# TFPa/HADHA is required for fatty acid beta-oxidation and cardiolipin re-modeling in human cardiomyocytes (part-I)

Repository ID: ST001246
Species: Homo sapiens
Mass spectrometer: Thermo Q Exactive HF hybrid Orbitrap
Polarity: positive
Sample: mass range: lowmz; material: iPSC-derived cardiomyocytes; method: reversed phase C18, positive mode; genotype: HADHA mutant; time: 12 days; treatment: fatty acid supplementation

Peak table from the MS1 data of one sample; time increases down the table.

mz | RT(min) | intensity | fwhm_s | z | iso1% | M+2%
304.2997 | 0.93 | 2.3e5 | 3 | - | - | -
346.2374 | 0.93 | 2.1e5 | 3 | - | - | -
163.1327 | 0.94 | 2.6e6 | 2 | - | - | -
214.1004 | 0.94 | 5.2e5 | 10 | - | - | -
214.0737 | 0.94 | 2.7e5 | 15 | - | - | -
446.3261 | 0.94 | 6.7e5 | 3 | 1 | 28 | -
344.2583 | 0.94 | 3.7e5 | 3 | 1 | 24 | -
186.1487 | 0.95 | 7.7e5 | 4 | 1 | 14 | -
220.1307 | 0.95 | 4.1e5 | 4 | - | - | -
228.1958 | 0.95 | 2.0e5 | 5 | - | - | -
583.5405 | 0.96 | 3.9e5 | 3 | 1 | 38 | -
371.3632 | 0.96 | 2.1e5 | 3 | - | - | -
146.0633 | 0.96 | 2.1e5 | 8 | - | - | -
581.5246 | 0.96 | 1.9e5 | 2 | 1 | 51 | -
200.2008 | 0.97 | 6.4e5 | 3 | - | - | -
294.2062 | 0.97 | 3.3e5 | 3 | - | - | -
399.3943 | 0.97 | 2.8e5 | 4 | - | - | -
263.2368 | 0.97 | 1.2e6 | 4 | 1 | 19 | -
342.3106 | 0.97 | 8.2e5 | 9 | 1 | 22 | -
385.3788 | 0.97 | 7.6e5 | 3 | 1 | 24 | -
245.2263 | 0.97 | 2.2e5 | 4 | - | - | -
336.2301 | 0.97 | 2.2e5 | 4 | 1 | 19 | -
359.3266 | 0.98 | 2.6e6 | 6 | 1 | 21 | 3
163.1328 | 0.98 | 2.5e6 | 7 | - | - | -
336.2507 | 0.98 | 1.2e6 | 6 | 1 | 21 | -
347.2902 | 0.98 | 5.2e5 | 3 | 1 | 20 | -
172.1331 | 0.99 | 5.4e5 | 5 | - | - | -
450.2901 | 1.00 | 1.3e6 | 3 | 1 | 30 | 6
170.1174 | 1.00 | 2.1e5 | 4 | - | - | -
494.3237 | 1.00 | 2.8e5 | 5 | 1 | 31 | -
158.1174 | 1.00 | 2.6e5 | 3 | - | - | -
358.3060 | 1.00 | 2.1e5 | 6 | 1 | 20 | -
401.3735 | 1.00 | 1.8e5 | 5 | - | - | -
129.1022 | 1.01 | 5.4e5 | 103 | - | - | -
466.3527 | 1.02 | 6.9e5 | 3 | 1 | 28 | -
544.3398 | 1.02 | 4.1e5 | 2 | 1 | 27 | -
293.1746 | 1.02 | 3.1e5 | 2 | - | - | -
206.1151 | 1.02 | 2.1e5 | 2 | - | - | -
124.0869 | 1.03 | 4.4e5 | 51 | - | - | -
228.2685 | 1.03 | 2.6e5 | 3 | - | - | -
